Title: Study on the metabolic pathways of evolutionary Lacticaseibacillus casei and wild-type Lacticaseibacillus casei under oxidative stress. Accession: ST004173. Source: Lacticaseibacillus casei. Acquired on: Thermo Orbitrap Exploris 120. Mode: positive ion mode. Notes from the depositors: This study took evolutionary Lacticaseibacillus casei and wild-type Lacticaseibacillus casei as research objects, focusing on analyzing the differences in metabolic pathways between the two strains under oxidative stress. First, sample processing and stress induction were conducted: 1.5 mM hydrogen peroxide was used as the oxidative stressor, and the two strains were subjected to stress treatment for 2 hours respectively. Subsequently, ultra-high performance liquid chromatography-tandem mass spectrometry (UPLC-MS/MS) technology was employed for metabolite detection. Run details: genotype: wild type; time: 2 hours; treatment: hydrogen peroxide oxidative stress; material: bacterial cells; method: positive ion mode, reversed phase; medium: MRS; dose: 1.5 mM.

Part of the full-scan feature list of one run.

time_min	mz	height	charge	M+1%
5.06	295.2268	2.8e6	1	22
5.06	139.9879	2.4e6	-	-
5.06	100.5099	2.2e6	-	-
5.07	415.2115	3.8e6	1	28
5.07	110.0200	3.0e6	-	-
5.09	112.5199	2.2e6	-	-
5.10	90.5069	1.5e7	-	-
5.10	90.0550	2.0e6	-	-
5.11	360.3472	4.5e6	1	24
5.11	112.5198	2.2e6	-	-
5.11	297.1672	2.3e6	1	16
5.12	332.3159	8.5e6	1	20
5.13	110.0200	3.4e6	-	-
5.13	284.9108	2.9e6	-	-
5.14	304.2999	9.8e6	1	23
5.14	100.5099	2.1e6	-	-
5.15	90.5069	1.5e7	-	-
5.15	312.2534	3.9e6	1	20
5.17	91.5046	6.0e6	-	-
5.17	314.3053	4.7e6	1	23
5.17	112.5198	2.5e6	-	-
5.18	421.3173	1.2e7	1	25
5.18	83.0604	2.8e6	-	-
5.18	398.2414	9.1e6	1	23
5.19	90.5069	1.5e7	-	-
5.22	215.1575	2.7e6	1	13
5.22	83.0604	3.1e6	-	-
5.23	256.5823	5.1e6	2	33
5.23	281.1382	3.7e6	1	18
5.23	277.0956	3.4e6	2	31
5.23	851.3977	2.4e6	1	45
5.23	119.0845	2.0e6	-	-
5.23	257.5798	1.9e6	2	31
5.23	111.5218	7.1e6	-	-
5.23	100.5099	2.0e6	-	-
5.24	751.4391	3.1e6	1	44
5.24	110.0204	3.0e6	-	-
5.24	90.5069	1.4e7	-	-
5.24	297.2424	1.3e7	1	18
5.24	330.3366	4.6e6	1	23
5.24	315.2529	3.7e6	1	20
5.24	227.1164	2.1e6	2	41
5.26	346.3315	5.6e6	1	24
5.26	346.2224	3.9e6	1	16
5.26	113.0597	4.2e6	1	6
5.26	301.1645	4.1e6	1	15
5.29	90.5069	1.5e7	-	-
5.29	110.0201	3.2e6	-	-
5.30	83.0604	2.7e6	-	-
5.32	90.5069	1.4e7	-	-
5.33	281.1383	7.2e6	1	15
5.33	256.5824	5.5e6	2	33
5.33	277.0957	4.4e6	2	32
5.33	851.3976	3.3e6	1	53
5.33	443.1714	2.9e6	2	55
5.33	119.0847	2.8e6	1	8
5.33	531.2742	2.6e6	-	-
5.34	397.2014	2.2e6	1	26
5.34	458.2537	2.0e6	1	31
5.35	330.3002	2.2e6	1	22
5.36	90.5069	1.4e7	-	-
5.36	112.5198	2.4e6	-	-
5.37	83.0604	2.5e6	-	-
5.39	90.5069	1.4e7	-	-
5.43	177.1273	2.2e6	1	14
5.43	357.2787	1.1e7	1	25
5.44	170.0964	5.7e6	1	14
5.45	553.3821	2.3e6	-	-
5.46	112.5199	2.2e6	-	-
5.49	299.2580	1.2e7	1	19
5.49	281.2474	7.4e6	1	20
5.49	228.1242	3.4e6	2	27
5.49	293.2111	2.2e6	1	20
5.49	317.2687	2.0e6	1	19
5.50	440.4097	1.0e7	1	30
5.51	531.3689	2.0e6	2	62
5.52	90.5069	1.3e7	-	-
5.56	306.2427	7.5e6	1	20
5.58	200.2008	9.4e6	1	13
5.58	339.2530	2.2e6	1	21
5.58	90.5069	1.2e7	-	-
5.59	253.1797	1.1e7	1	14
5.67	555.3978	2.0e6	2	70
5.68	310.2377	2.3e6	1	19
5.69	912.6257	2.2e6	1	53
5.71	267.1719	2.8e6	1	16
5.71	533.3847	2.6e6	1	20
5.73	868.5996	2.6e6	1	49
5.76	578.4266	2.2e6	1	32
5.76	451.3031	1.1e7	1	25
5.76	407.2769	8.4e6	1	28
5.76	534.4011	4.8e6	1	30
5.76	474.3794	4.4e6	1	30
5.76	539.3559	4.0e6	1	34
5.76	430.3528	3.1e6	-	-
5.76	824.5733	2.5e6	1	47
5.76	351.1779	2.3e6	1	20
5.76	829.5290	1.9e6	1	50
5.76	446.3477	1.1e7	1	27
5.76	495.3294	6.6e6	1	25
